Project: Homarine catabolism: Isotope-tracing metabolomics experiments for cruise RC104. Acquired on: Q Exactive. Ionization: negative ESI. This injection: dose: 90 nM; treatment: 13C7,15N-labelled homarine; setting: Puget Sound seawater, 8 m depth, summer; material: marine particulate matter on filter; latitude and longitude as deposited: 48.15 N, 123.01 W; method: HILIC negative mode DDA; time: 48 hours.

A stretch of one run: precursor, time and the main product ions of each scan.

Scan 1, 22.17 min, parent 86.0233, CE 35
58.0286 / 3.5; 78.0475 / 3.2; 78.8941 / 3.4; 86.0234 / 100.0

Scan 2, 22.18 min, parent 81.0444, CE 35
64.0180 / 4.0; 65.0132 / 17.0; 81.0445 / 100.0

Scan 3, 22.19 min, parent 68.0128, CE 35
50.0024 / 36.3; 65.9973 / 3.0; 68.0129 / 100.0

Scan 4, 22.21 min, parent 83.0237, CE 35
56.0004 / 0.5; 65.0132 / 2.1; 68.0003 / 0.9; 83.0238 / 100.0

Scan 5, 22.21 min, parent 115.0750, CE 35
59.0125 / 6.0; 63.0622 / 5.2; 64.0180 / 6.6; 71.0124 / 7.9; 71.0489 / 15.8; 73.0395 / 32.2
74.9925 / 48.8; 89.0131 / 8.9; 111.0147 / 5.0; 115.0752 / 100.0

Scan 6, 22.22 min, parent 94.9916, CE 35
68.0129 / 3.1; 76.9688 / 100.0; 78.9176 / 2.0; 94.9917 / 58.1

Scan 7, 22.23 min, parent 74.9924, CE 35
74.9925 / 100.0

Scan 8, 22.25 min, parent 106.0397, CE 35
64.0180 / 10.4; 65.0132 / 15.3; 88.1046 / 0.6; 106.0398 / 100.0

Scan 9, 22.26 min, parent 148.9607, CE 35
74.9925 / 56.9; 106.0397 / 4.2; 107.0237 / 1.3; 121.0506 / 1.2; 122.0347 / 1.8; 148.9608 / 100.0

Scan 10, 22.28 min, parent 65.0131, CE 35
64.0054 / 2.4; 65.0132 / 100.0

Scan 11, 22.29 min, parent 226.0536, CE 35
57.0333 / 85.8; 63.9612 / 2.4; 74.9924 / 3.6; 92.0493 / 10.4; 93.0333 / 2.1; 141.0005 / 27.8
156.0115 / 100.0; 157.0507 / 2.4; 172.0506 / 2.3; 199.0617 / 2.5; 217.1175 / 3.4; 217.1306 / 7.5
226.0538 / 56.3

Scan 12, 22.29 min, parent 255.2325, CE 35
74.9925 / 3.2; 76.9899 / 1.6; 132.9826 / 0.9; 148.9608 / 3.3; 172.9755 / 1.9; 174.9403 / 1.0
202.9534 / 0.9; 214.9328 / 1.4; 228.0882 / 1.0; 228.9324 / 2.9; 228.9439 / 1.2; 229.9314 / 1.0
237.9379 / 1.1; 241.9102 / 1.5; 241.9224 / 4.7; 250.9274 / 0.9; 250.9403 / 0.9; 255.2326 / 100.0

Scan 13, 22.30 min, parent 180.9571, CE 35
74.9925 / 100.0; 82.0397 / 4.8; 138.0658 / 3.0; 140.9645 / 40.0; 154.0398 / 3.1; 158.9752 / 14.0
180.9572 / 5.0

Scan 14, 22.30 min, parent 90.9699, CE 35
50.0009 / 1.2; 50.0023 / 7.9; 63.9360 / 0.9; 63.9560 / 0.8; 64.0179 / 1.0; 74.9895 / 8.1
90.9700 / 100.0

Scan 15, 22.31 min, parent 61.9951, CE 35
60.9918 / 0.8; 61.9871 / 100.0; 61.9952 / 55.8

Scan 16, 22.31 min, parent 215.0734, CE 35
65.9570 / 10.8; 66.9648 / 21.7; 74.9924 / 2.8; 92.0492 / 2.2; 93.0527 / 4.0; 132.9832 / 2.2
138.0384 / 3.2; 142.9962 / 3.4; 143.9998 / 4.7; 144.0079 / 4.1; 147.0998 / 9.8; 148.9608 / 26.8
149.1155 / 13.1; 159.0107 / 2.2; 174.9402 / 7.2; 188.9538 / 3.3; 192.9509 / 4.1; 215.0735 / 100.0

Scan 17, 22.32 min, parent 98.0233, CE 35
66.0085 / 4.9; 70.0286 / 4.5; 80.0240 / 2.8; 83.1060 / 1.4; 98.0235 / 100.0

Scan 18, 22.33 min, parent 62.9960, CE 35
60.9918 / 0.5; 62.9961 / 100.0

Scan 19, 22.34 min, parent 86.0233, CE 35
52.9016 / 2.3; 57.9920 / 2.8; 58.0285 / 2.4; 59.0126 / 3.0; 72.8868 / 2.3; 72.8919 / 3.0
82.0396 / 2.6; 86.0234 / 100.0

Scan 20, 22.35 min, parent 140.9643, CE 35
63.9612 / 4.5; 74.9925 / 100.0; 99.0550 / 3.2

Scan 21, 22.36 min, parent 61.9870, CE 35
60.9919 / 1.1; 61.9871 / 100.0; 61.9952 / 55.0

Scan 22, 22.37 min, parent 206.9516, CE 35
74.9925 / 1.7; 132.9832 / 6.6; 206.9517 / 100.0

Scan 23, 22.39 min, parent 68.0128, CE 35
50.0024 / 29.4; 65.9973 / 3.0; 68.0129 / 100.0

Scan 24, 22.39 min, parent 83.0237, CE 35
65.0132 / 2.1; 65.9973 / 0.5; 68.0003 / 0.6; 83.0238 / 100.0

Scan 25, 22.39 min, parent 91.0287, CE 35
50.0024 / 29.7; 64.0180 / 3.0; 74.9895 / 21.8; 91.0289 / 100.0

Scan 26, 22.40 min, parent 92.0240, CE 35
50.0024 / 6.8; 65.0133 / 100.0; 92.0242 / 55.9

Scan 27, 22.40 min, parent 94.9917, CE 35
68.0129 / 3.6; 76.9687 / 100.0; 78.9176 / 2.2; 94.9917 / 60.6

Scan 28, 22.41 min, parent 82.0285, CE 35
55.0177 / 1.0; 64.0180 / 5.9; 65.9973 / 8.8; 66.0085 / 3.2; 82.0285 / 100.0

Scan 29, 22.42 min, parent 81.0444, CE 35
64.0180 / 5.6; 65.0132 / 15.9; 81.0445 / 100.0

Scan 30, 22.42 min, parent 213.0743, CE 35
63.9612 / 9.6; 64.9690 / 20.0; 65.9684 / 1.5; 66.9648 / 0.8; 92.0492 / 2.6; 93.0333 / 0.5
93.0526 / 3.4; 136.0426 / 2.8; 137.0461 / 1.4; 141.0005 / 3.5; 142.0040 / 4.4; 146.0967 / 0.8
147.0997 / 7.5; 148.1122 / 1.3; 149.1154 / 11.8; 156.0114 / 1.6; 157.0151 / 2.1; 213.0778 / 100.0

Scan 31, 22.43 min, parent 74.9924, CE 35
74.9925 / 100.0

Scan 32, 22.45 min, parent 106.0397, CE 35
64.0180 / 10.7; 65.0132 / 13.6; 69.9275 / 0.5; 79.0289 / 1.0; 106.0398 / 100.0

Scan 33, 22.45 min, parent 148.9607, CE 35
65.0132 / 1.2; 65.9973 / 1.2; 74.9925 / 56.5; 75.9932 / 1.3; 90.9700 / 1.3; 106.0398 / 5.3
148.9608 / 100.0

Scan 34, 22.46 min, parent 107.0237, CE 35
64.0054 / 3.3; 65.0133 / 100.0; 65.9972 / 4.9; 66.0085 / 5.3

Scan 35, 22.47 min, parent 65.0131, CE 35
64.0054 / 2.1; 65.0133 / 100.0

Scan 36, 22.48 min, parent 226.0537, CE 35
57.0333 / 81.5; 64.9690 / 2.0; 65.0132 / 2.7; 74.9925 / 3.2; 76.9900 / 2.0; 92.0492 / 6.4
93.0332 / 2.4; 141.0004 / 23.6; 156.0115 / 100.0; 199.0616 / 3.3; 220.0799 / 2.7; 226.0538 / 58.2

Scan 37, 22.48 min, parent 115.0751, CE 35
61.0855 / 4.5; 65.0135 / 6.0; 71.0126 / 9.8; 71.0490 / 22.5; 73.0394 / 35.5; 74.9925 / 59.0
89.0133 / 13.8; 115.0752 / 100.0

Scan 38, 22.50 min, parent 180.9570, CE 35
74.9925 / 100.0; 82.0397 / 3.8; 140.9644 / 43.2; 154.0403 / 2.9; 158.9750 / 14.2; 180.9569 / 3.6

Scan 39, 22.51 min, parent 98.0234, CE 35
52.0516 / 1.2; 62.0887 / 1.2; 66.0085 / 3.0; 66.9352 / 1.7; 68.0241 / 2.0; 70.0285 / 3.5
73.9241 / 1.4; 76.0046 / 1.3; 76.0637 / 1.6; 80.0129 / 3.7; 80.0240 / 2.7; 98.0234 / 100.0

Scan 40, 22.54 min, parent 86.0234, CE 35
54.5195 / 2.7; 54.6080 / 2.8; 60.7583 / 2.9; 62.0162 / 3.8; 67.6136 / 3.3; 72.7441 / 3.0
72.7737 / 3.4; 75.9412 / 3.5; 86.0235 / 100.0

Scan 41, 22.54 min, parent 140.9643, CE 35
63.9611 / 4.5; 74.9925 / 100.0; 99.0550 / 3.4; 140.9644 / 2.2

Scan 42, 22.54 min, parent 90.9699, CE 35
50.0024 / 11.3; 59.9660 / 1.1; 64.0179 / 1.7; 74.9895 / 9.0; 81.9389 / 0.8; 81.9663 / 0.8
90.9700 / 100.0

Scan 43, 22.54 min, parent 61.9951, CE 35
60.9919 / 1.0; 61.9871 / 100.0; 61.9952 / 53.7

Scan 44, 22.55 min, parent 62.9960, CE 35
60.9919 / 0.5; 62.9961 / 100.0

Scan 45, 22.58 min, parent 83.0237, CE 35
65.0133 / 1.8; 68.0003 / 0.8; 83.0238 / 100.0

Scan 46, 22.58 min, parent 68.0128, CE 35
50.0024 / 35.0; 65.9973 / 3.1; 68.0129 / 100.0

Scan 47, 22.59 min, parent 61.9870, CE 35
60.9918 / 1.0; 61.9871 / 100.0; 61.9952 / 56.3

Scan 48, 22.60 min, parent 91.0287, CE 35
50.0023 / 28.8; 59.9661 / 1.5; 64.0179 / 3.8; 65.0131 / 1.4; 67.0187 / 1.2; 67.0408 / 1.3
69.8997 / 1.4; 72.9732 / 1.3; 74.9895 / 14.6; 91.0288 / 100.0

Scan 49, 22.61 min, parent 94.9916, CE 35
68.0129 / 3.8; 76.9687 / 100.0; 78.9176 / 2.5; 94.9917 / 68.5

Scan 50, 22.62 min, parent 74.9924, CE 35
74.9925 / 100.0

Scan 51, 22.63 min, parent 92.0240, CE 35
50.0024 / 6.4; 65.0132 / 100.0; 92.0241 / 56.9

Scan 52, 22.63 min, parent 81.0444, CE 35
64.0180 / 5.4; 65.0132 / 16.0; 81.0445 / 100.0

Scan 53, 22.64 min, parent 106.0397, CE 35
64.0180 / 10.6; 65.0132 / 15.1; 79.0288 / 0.8; 106.0398 / 100.0

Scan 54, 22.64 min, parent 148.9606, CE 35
65.9973 / 1.3; 74.9925 / 59.5; 75.9933 / 1.6; 90.9701 / 1.7; 106.0398 / 4.3; 121.0507 / 1.2
122.0347 / 1.4; 148.9608 / 100.0

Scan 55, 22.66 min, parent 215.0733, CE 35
65.9570 / 11.2; 66.9648 / 23.0; 74.9925 / 3.4; 92.0491 / 2.5; 93.0527 / 3.4; 132.9834 / 2.8
138.0383 / 2.9; 142.9962 / 3.0; 143.9998 / 4.5; 144.0081 / 4.0; 147.0998 / 9.0; 148.9609 / 26.8
149.1154 / 11.9; 159.0108 / 1.9; 174.9404 / 6.5; 188.9539 / 3.0; 192.9512 / 5.1; 215.0736 / 100.0

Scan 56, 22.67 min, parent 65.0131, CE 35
64.0054 / 2.3; 65.0132 / 100.0

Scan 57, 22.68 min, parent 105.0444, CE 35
61.0820 / 0.6; 64.0180 / 27.8; 65.0132 / 4.5; 74.0933 / 0.6; 76.9900 / 1.0; 78.0336 / 2.6
79.1020 / 0.8; 89.0607 / 0.7; 90.9700 / 1.1; 105.0445 / 100.0

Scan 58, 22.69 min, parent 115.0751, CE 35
58.0286 / 4.0; 59.0125 / 7.8; 64.0180 / 5.4; 71.0124 / 10.0; 71.0489 / 21.6; 73.0394 / 47.7
74.9925 / 52.4; 87.8674 / 4.3; 88.0177 / 5.2; 89.0131 / 13.9; 89.9142 / 5.1; 115.0752 / 100.0

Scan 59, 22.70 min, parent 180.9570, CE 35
74.9925 / 100.0; 82.0397 / 4.6; 140.9645 / 45.1; 154.0397 / 2.8; 158.9751 / 13.5; 180.9570 / 3.4

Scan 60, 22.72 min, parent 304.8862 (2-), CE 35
238.9482 / 22.4; 252.9267 / 14.9; 264.9276 / 23.5; 264.9428 / 28.8; 265.4294 / 13.8; 265.9172 / 48.6
265.9319 / 13.1; 269.9022 / 100.0; 269.9178 / 14.9; 270.4019 / 17.5; 278.4188 / 16.9; 278.9192 / 45.6
282.9084 / 19.1; 291.8942 / 18.0; 291.9085 / 24.2; 295.8980 / 12.7; 304.8870 / 15.0; 330.9143 / 27.1

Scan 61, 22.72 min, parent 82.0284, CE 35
55.0177 / 1.1; 64.0180 / 5.7; 65.9972 / 8.2; 66.0085 / 3.3; 82.0285 / 100.0

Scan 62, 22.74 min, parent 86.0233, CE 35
68.0129 / 4.6; 78.8776 / 2.4; 79.1112 / 2.4; 86.0235 / 100.0

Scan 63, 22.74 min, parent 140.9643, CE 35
63.9612 / 5.1; 74.9925 / 100.0; 99.0551 / 3.2; 114.0086 / 2.3; 140.9644 / 2.3

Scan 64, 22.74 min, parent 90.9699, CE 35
50.0024 / 7.7; 59.0124 / 0.8; 59.9895 / 0.7; 64.0180 / 1.4; 74.9894 / 7.5; 90.9700 / 100.0

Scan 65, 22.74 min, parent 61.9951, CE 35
60.9919 / 1.1; 61.9871 / 100.0; 61.9952 / 60.1

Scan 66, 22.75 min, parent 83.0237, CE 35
56.0003 / 0.5; 65.0133 / 2.3; 65.9973 / 0.9; 68.0003 / 0.8; 83.0238 / 100.0

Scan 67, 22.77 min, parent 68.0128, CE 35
50.0023 / 36.1; 65.9972 / 3.4; 68.0129 / 100.0

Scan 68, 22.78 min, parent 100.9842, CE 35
56.9945 / 78.6; 58.0286 / 100.0; 60.0080 / 13.9; 60.9918 / 34.5; 69.0812 / 14.5; 74.9925 / 53.1

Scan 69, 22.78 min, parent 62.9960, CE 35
60.9919 / 0.7; 62.9961 / 100.0

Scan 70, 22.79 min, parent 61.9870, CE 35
60.9918 / 1.0; 61.9871 / 100.0; 61.9952 / 58.5

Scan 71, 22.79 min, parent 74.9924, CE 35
74.9925 / 100.0

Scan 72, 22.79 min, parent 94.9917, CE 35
68.0129 / 4.3; 76.9688 / 100.0; 78.9176 / 2.7; 94.9917 / 81.8

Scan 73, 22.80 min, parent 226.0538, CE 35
57.0333 / 87.1; 63.9611 / 5.1; 64.9689 / 2.1; 65.0132 / 2.2; 74.9925 / 3.4; 92.0492 / 11.2
93.0331 / 3.3; 141.0004 / 26.9; 156.0114 / 100.0; 172.0509 / 2.5; 199.0617 / 6.9; 212.9449 / 3.2
226.0536 / 59.5

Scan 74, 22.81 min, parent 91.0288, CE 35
50.0024 / 25.4; 64.0180 / 5.9; 65.0132 / 3.5; 66.9497 / 1.2; 74.9895 / 15.0; 91.0289 / 100.0
